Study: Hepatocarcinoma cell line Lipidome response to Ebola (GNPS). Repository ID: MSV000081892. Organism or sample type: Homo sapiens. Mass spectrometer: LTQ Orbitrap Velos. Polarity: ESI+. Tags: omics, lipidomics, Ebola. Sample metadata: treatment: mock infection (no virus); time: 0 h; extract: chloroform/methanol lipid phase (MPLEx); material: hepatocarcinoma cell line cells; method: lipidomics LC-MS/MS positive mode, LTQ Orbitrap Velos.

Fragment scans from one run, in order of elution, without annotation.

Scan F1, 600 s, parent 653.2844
|m/z|Relative|
|:---|:---|
|181.0263|23|
|329.0975|14|
|353.1881|9|
|354.1913|7|
|369.1830|100|
|409.0637|14|
|447.1699|36|
|541.1578|46|
|596.2950|5|
|597.2192|83|
|621.3102|7|

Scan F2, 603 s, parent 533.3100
|m/z|Relative|
|:---|:---|
|123.0644|4|
|195.0686|6|
|211.1663|4|
|255.2718|8|
|289.2632|4|
|317.2374|5|
|329.2846|8|
|333.1074|4|
|343.1841|9|
|347.2776|5|
|361.3658|5|
|377.2477|5|
|391.2719|4|
|401.2597|5|
|403.2496|19|
|417.4045|4|
|419.3648|6|
|431.3662|5|
|433.2664|6|
|435.0829|10|
|445.4144|18|
|457.4545|7|
|459.1782|18|
|471.4989|6|
|473.2648|36|
|475.3292|19|
|487.5029|12|
|489.2947|7|
|491.3346|7|
|497.5055|17|
|498.3631|15|
|514.5680|13|
|515.4166|100|
|516.2694|31|
|521.8882|7|
|525.0236|45|

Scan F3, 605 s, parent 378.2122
|m/z|Relative|
|:---|:---|
|79.0209|8|
|99.0272|60|
|111.1231|15|
|113.0757|34|
|115.0927|36|
|123.1115|20|
|125.0692|7|
|131.1134|7|
|137.1457|16|
|138.9811|10|
|141.0998|25|
|142.0987|17|
|155.1924|6|
|157.1325|42|
|159.1193|11|
|179.1886|7|
|181.2139|8|
|195.1919|9|
|248.1697|36|
|261.1849|6|
|269.1907|8|
|280.2529|6|
|287.2062|6|
|290.2616|10|
|300.2295|7|
|315.2808|11|
|318.2752|14|
|320.2894|7|
|332.3071|7|
|336.2398|9|
|342.2835|7|
|343.2200|9|
|359.4450|18|
|360.2653|100|
|361.2521|86|
|363.2045|6|

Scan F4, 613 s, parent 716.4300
|m/z|Relative|
|:---|:---|
|151.0437|4|
|191.1243|12|
|207.1402|62|
|285.1672|7|
|410.2120|100|
|508.2664|9|
|546.8306|5|
|548.2079|56|
|604.3755|20|
|660.3688|48|
|698.6481|7|
|699.5554|10|

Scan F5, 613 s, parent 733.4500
|m/z|Relative|
|:---|:---|
|96.9593|5|
|123.0410|11|
|132.9260|6|
|137.0192|6|
|181.0850|8|
|184.0734|100|
|185.0764|8|
|191.1433|11|
|235.1231|5|
|379.8211|6|
|476.3808|7|
|486.9362|5|
|522.4741|5|
|531.7617|5|
|543.9978|7|
|621.8618|5|
|724.4068|6|

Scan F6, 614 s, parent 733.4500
|m/z|Relative|
|:---|:---|
|184.0749|14|
|363.0331|9|
|401.2298|11|
|419.3384|8|
|447.4547|8|
|455.3436|8|
|459.2867|8|
|461.1987|8|
|467.3879|10|
|475.4097|9|
|489.3242|11|
|503.3832|10|
|517.4433|11|
|527.2356|8|
|529.3940|13|
|545.4376|16|
|547.3116|18|
|561.4724|10|
|563.3289|13|
|587.3455|11|
|601.4260|10|
|603.3207|63|
|604.4464|19|
|619.4904|11|
|645.4769|29|
|657.1100|9|
|659.4454|14|
|660.4733|11|
|671.6609|10|
|673.5129|44|
|675.3235|16|
|688.7321|10|
|689.4680|17|
|698.5664|34|
|715.5781|77|
|716.5543|100|

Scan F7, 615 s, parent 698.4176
|m/z|Relative|
|:---|:---|
|191.1381|4|
|452.2343|18|
|508.3268|30|
|586.3423|9|
|642.3923|100|

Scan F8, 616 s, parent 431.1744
|m/z|Relative|
|:---|:---|
|123.0954|6|
|161.0233|68|
|178.9995|17|
|225.0083|30|
|243.0691|6|
|255.1479|6|
|271.2284|6|
|279.1496|5|
|301.1143|5|
|311.2499|39|
|312.3421|7|
|319.0964|34|
|331.1412|5|
|335.1139|24|
|343.0736|11|
|357.2449|6|
|367.2341|4|
|371.1992|8|
|373.2687|6|
|375.1208|100|
|385.2191|8|
|395.2670|8|
|413.1835|69|
|414.2455|27|

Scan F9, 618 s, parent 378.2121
|m/z|Relative|
|:---|:---|
|85.0962|14|
|97.0850|89|
|99.0381|73|
|109.1048|23|
|111.0401|54|
|113.0363|61|
|115.0586|67|
|117.0385|14|
|123.0354|41|
|125.0358|20|
|137.1464|16|
|138.1035|17|
|139.1262|8|
|141.0304|59|
|142.0940|26|
|155.0483|19|
|157.0663|44|
|159.1632|12|
|171.1267|8|
|179.0361|12|
|195.1592|22|
|227.1655|16|
|231.1158|11|
|248.1231|59|
|285.0638|11|
|290.2581|21|
|295.0434|9|
|310.8518|8|
|318.1697|28|
|320.2765|17|
|321.2827|9|
|331.3031|10|
|332.3242|14|
|343.1752|15|
|360.3094|100|
|361.2867|68|

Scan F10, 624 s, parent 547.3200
|m/z|Relative|
|:---|:---|
|123.0844|4|
|237.2750|6|
|245.1472|5|
|293.0791|6|
|309.3614|5|
|311.3544|6|
|317.2965|5|
|319.2615|6|
|327.2654|5|
|343.2639|8|
|361.1687|5|
|391.3774|5|
|398.9549|6|
|401.3098|6|
|409.1959|5|
|415.2501|6|
|416.2644|6|
|417.3201|22|
|427.1814|6|
|433.2090|6|
|443.3620|5|
|459.3120|13|
|471.3564|11|
|473.3642|6|
|484.4434|4|
|485.4296|5|
|486.5391|5|
|487.2791|24|
|489.2796|23|
|503.3206|11|
|511.5062|8|
|512.3769|10|
|528.6686|22|
|529.4442|100|
|530.3677|64|
|538.6794|7|

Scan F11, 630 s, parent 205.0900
|m/z|Relative|
|:---|:---|
|123.0714|4|
|135.1117|4|
|145.1634|5|
|147.1870|12|
|149.0539|100|
|159.0839|16|
|161.1801|12|
|163.1525|29|
|164.0235|9|
|177.2237|18|
|187.1786|37|

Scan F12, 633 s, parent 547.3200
|m/z|Relative|
|:---|:---|
|237.2281|11|
|267.3323|4|
|303.0864|5|
|311.3437|7|
|343.1663|4|
|357.1846|5|
|371.2109|4|
|373.3254|5|
|386.8111|5|
|401.3398|6|
|415.2055|5|
|417.2746|24|
|433.2650|4|
|447.3333|9|
|453.4371|4|
|459.3165|11|
|470.2838|6|
|472.4732|5|
|473.3150|8|
|485.2903|7|
|487.0851|17|
|489.3214|16|
|501.4108|13|
|503.2534|7|
|511.3760|14|
|512.4121|12|
|528.5223|19|
|529.3951|100|
|530.3561|69|

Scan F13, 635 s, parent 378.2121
|m/z|Relative|
|:---|:---|
|95.1180|18|
|97.1081|45|
|99.0494|56|
|101.1269|31|
|109.1253|12|
|111.1462|28|
|113.1197|49|
|114.0012|6|
|115.0408|61|
|123.1325|37|
|124.1259|7|
|133.1036|7|
|137.1330|6|
|141.1349|42|
|142.0756|17|
|155.1531|10|
|157.1256|40|
|171.1435|7|
|177.1960|7|
|231.1787|12|
|248.2039|34|
|261.2335|7|
|265.2406|7|
|289.2481|8|
|311.3604|10|
|315.2835|7|
|318.2379|10|
|320.3066|10|
|327.2908|8|
|332.3108|14|
|335.3049|7|
|342.2173|9|
|343.2443|17|
|359.3764|24|
|360.2835|100|
|361.1540|70|

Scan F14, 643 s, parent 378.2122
|m/z|Relative|
|:---|:---|
|95.1326|10|
|97.0509|56|
|101.1106|34|
|111.0752|37|
|115.1036|53|
|123.1316|47|
|125.0584|9|
|137.1804|10|
|139.1792|5|
|141.1653|33|
|142.1160|23|
|153.1758|5|
|155.1109|17|
|157.1368|43|
|159.1995|10|
|179.1421|5|
|191.0788|11|
|195.1334|10|
|197.2175|5|
|229.8297|6|
|231.1918|6|
|248.1898|34|
|262.2063|9|
|285.2758|7|
|287.1603|8|
|315.3324|9|
|318.1377|33|
|324.8073|10|
|327.2957|5|
|332.3769|8|
|342.2897|17|
|343.2985|21|
|354.9374|6|
|359.3764|26|
|360.3217|100|
|361.2526|80|

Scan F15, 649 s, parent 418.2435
|m/z|Relative|
|:---|:---|
|99.1245|4|
|109.1278|5|
|122.9866|9|
|151.0731|4|
|265.3320|5|
|275.0692|4|
|305.2977|6|
|319.0959|8|
|321.2480|4|
|331.3200|10|
|335.3665|5|
|345.2553|4|
|357.3646|5|
|359.2708|16|
|361.1393|10|
|363.2157|27|
|373.3446|11|
|375.2997|7|
|377.3805|6|
|383.2285|14|
|384.3217|8|
|400.4692|12|
|401.3284|100|
|402.3147|28|

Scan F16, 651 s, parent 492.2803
|m/z|Relative|
|:---|:---|
|98.9504|10|
|111.1423|13|
|113.0132|13|
|123.0446|19|
|125.1027|12|
|131.0653|9|
|137.1532|8|
|155.1732|8|
|157.0427|19|
|167.1858|7|
|171.1590|8|
|248.2443|15|
|304.1635|8|
|342.8304|7|
|345.2026|9|
|362.2248|63|
|403.4620|8|
|404.3341|10|
|417.1890|9|
|418.3512|9|
|425.3549|12|
|431.3446|15|
|432.3368|51|
|433.3068|8|
|434.4079|7|
|441.3445|7|
|445.4806|11|
|446.4011|10|
|447.3625|9|
|456.1631|9|
|457.2098|31|
|473.4261|41|
|474.3593|100|
|475.3253|79|
|477.2762|8|
|483.9557|13|

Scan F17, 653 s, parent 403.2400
|m/z|Relative|
|:---|:---|
|151.1317|5|
|177.2070|6|
|181.1755|5|
|197.1652|9|
|217.1651|5|
|255.2014|6|
|259.2693|5|
|269.2355|6|
|271.1141|13|
|273.0887|6|
|277.3423|7|
|283.3090|61|
|284.2881|13|
|291.2741|5|
|297.2795|5|
|305.2155|5|
|313.3634|8|
|315.2372|6|
|321.2860|5|
|329.2224|38|
|340.1086|6|
|341.3714|6|
|343.2822|15|
|345.2936|15|
|346.2617|6|
|347.3215|9|
|357.3822|7|
|359.4019|8|
|361.3861|5|
|366.7799|6|
|367.4391|15|
|368.3344|7|
|375.3622|7|
|384.3124|6|
|385.3001|100|
|386.2260|47|

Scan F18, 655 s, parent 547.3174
|m/z|Relative|
|:---|:---|
|237.2946|8|
|283.1859|6|
|301.3070|5|
|309.2860|5|
|311.3348|12|
|357.2997|4|
|359.3747|4|
|361.3260|6|
|415.3071|4|
|417.2484|26|
|435.3716|4|
|443.4009|6|
|459.3887|11|
|473.4690|11|
|475.3872|6|
|485.5035|7|
|487.2969|15|
|489.3554|14|
|501.5512|4|
|503.3967|9|
|511.4363|18|
|512.3207|11|
|528.7022|17|
|529.4590|100|
|530.4190|52|
|536.2743|4|
|538.5278|7|

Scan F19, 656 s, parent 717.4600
|m/z|Relative|
|:---|:---|
|191.0885|8|
|532.1694|7|
|644.3254|32|
|699.8268|21|
|700.4668|100|

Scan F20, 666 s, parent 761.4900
|m/z|Relative|
|:---|:---|
|203.1675|8|
|219.1594|100|
|576.2783|4|
|631.4548|4|
|632.3759|6|
|687.8026|4|
|688.4415|11|
|744.3101|27|

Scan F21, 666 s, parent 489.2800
|m/z|Relative|
|:---|:---|
|95.0852|48|
|102.0674|35|
|109.1015|45|
|123.0409|55|
|123.1160|38|
|133.0866|44|
|204.9828|39|
|208.0417|29|
|230.1715|30|
|241.8896|31|
|283.1127|32|
|294.3528|31|
|296.2317|29|
|300.8378|33|
|317.1072|82|
|330.2453|41|
|335.1161|95|
|339.1750|36|
|365.7012|32|
|433.2271|100|
|442.5294|33|
|447.3423|33|
|460.8790|34|

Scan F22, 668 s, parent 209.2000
|m/z|Relative|
|:---|:---|
|135.1381|4|
|149.0275|77|
|151.1863|7|
|163.1441|9|
|167.0835|48|
|191.1164|100|

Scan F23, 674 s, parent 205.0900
|m/z|Relative|
|:---|:---|
|145.1242|8|
|147.0950|9|
|149.1213|100|
|161.0643|10|
|164.1815|7|
|177.1690|22|
|187.1839|47|

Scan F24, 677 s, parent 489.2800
|m/z|Relative|
|:---|:---|
|225.1788|4|
|245.0139|4|
|251.1187|5|
|255.1228|6|
|269.2239|9|
|271.1013|6|
|283.2126|7|
|297.3071|4|
|305.3168|4|
|311.2601|4|
|317.1895|12|
|329.1920|5|
|330.3599|6|
|331.3307|5|
|335.2947|5|
|343.6693|4|
|357.3416|4|
|359.2195|13|
|377.1478|11|
|389.4510|4|
|401.3254|19|
|411.4283|5|
|413.4007|4|
|415.2090|8|
|427.4073|4|
|429.3126|21|
|431.1632|15|
|433.3112|15|
|445.3372|10|
|453.2959|12|
|454.2469|12|
|461.5610|4|
|470.4813|15|
|471.3839|100|
|472.4095|44|
|480.9376|30|

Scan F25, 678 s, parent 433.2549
|m/z|Relative|
|:---|:---|
|97.0648|100|
|98.9843|38|
|99.0444|33|
|109.0643|35|
|109.1014|61|
|113.0599|54|
|123.0809|76|
|123.1174|33|
|137.0957|50|
|147.1166|40|
|149.1309|32|
|209.9827|25|
|212.2218|28|
|312.2971|43|
|313.3002|83|
|319.1549|37|
|320.7909|25|
|345.2480|31|
|345.2745|30|
|373.2001|29|
|415.2177|40|
|415.3297|49|

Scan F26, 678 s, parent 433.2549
|m/z|Relative|
|:---|:---|
|123.0642|7|
|137.0619|4|
|154.1521|6|
|163.1381|4|
|167.1694|4|
|205.1683|4|
|247.1632|5|
|275.1560|5|
|279.1808|6|
|289.1136|5|
|293.2382|6|
|303.2390|5|
|305.1758|6|
|307.2853|4|
|313.3383|11|
|319.1844|10|
|320.9626|8|
|333.2388|8|
|335.0349|4|
|345.0988|11|
|359.2795|5|
|361.1681|4|
|373.2428|24|
|375.2628|14|
|377.1828|8|
|382.2259|4|
|387.2747|8|
|389.3507|5|
|391.2183|5|
|397.2538|11|
|398.1624|8|
|414.3579|12|
|415.2918|100|
|416.2674|76|

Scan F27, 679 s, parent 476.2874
|m/z|Relative|
|:---|:---|
|233.0904|5|
|255.1959|4|
|303.1905|4|
|305.0825|4|
|319.2385|5|
|329.2760|5|
|347.2019|8|
|363.2710|7|
|377.3508|6|
|389.2629|10|
|401.3531|5|
|403.2194|6|
|415.3639|6|
|417.1144|18|
|419.3305|15|
|421.3050|5|
|431.3623|8|
|433.3494|4|
|441.2344|15|
|442.2304|5|
|458.2712|17|
|459.3145|100|
|460.3462|38|

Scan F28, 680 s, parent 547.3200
|m/z|Relative|
|:---|:---|
|123.1287|4|
|269.1483|5|
|307.2429|4|
|311.3120|7|
|359.2848|4|
|361.2570|4|
|374.2881|5|
|417.2631|24|
|459.2750|16|
|473.3335|7|
|485.4329|5|
|487.2315|21|
|488.3379|4|
|489.3590|19|
|503.1515|11|
|511.4827|14|
|512.3743|7|
|528.4578|14|
|529.3997|100|
|530.3772|47|

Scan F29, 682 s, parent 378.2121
|m/z|Relative|
|:---|:---|
|85.0743|11|
|95.0964|12|
|97.0760|35|
|99.1055|58|
|101.1094|23|
|113.0468|36|
|115.1408|52|
|123.1049|35|
|131.1635|8|
|137.1063|15|
|139.0435|7|
|141.1483|26|
|142.1122|11|
|143.1312|7|
|155.1640|17|
|157.1194|36|
|159.0685|11|
|171.1552|7|
|179.1382|6|
|191.1592|7|
|221.0112|10|
|231.1065|15|
|246.1320|7|
|248.2568|48|
|289.3229|7|
|311.2953|7|
|317.8069|11|
|318.8154|15|
|320.3020|11|
|327.2643|9|
|332.4002|10|
|342.1045|14|
|343.2673|18|
|359.2921|13|
|360.3345|100|
|361.2584|64|

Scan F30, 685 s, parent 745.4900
|m/z|Relative|
|:---|:---|
|123.0421|5|
|163.1121|11|
|184.0734|14|
|219.1748|100|
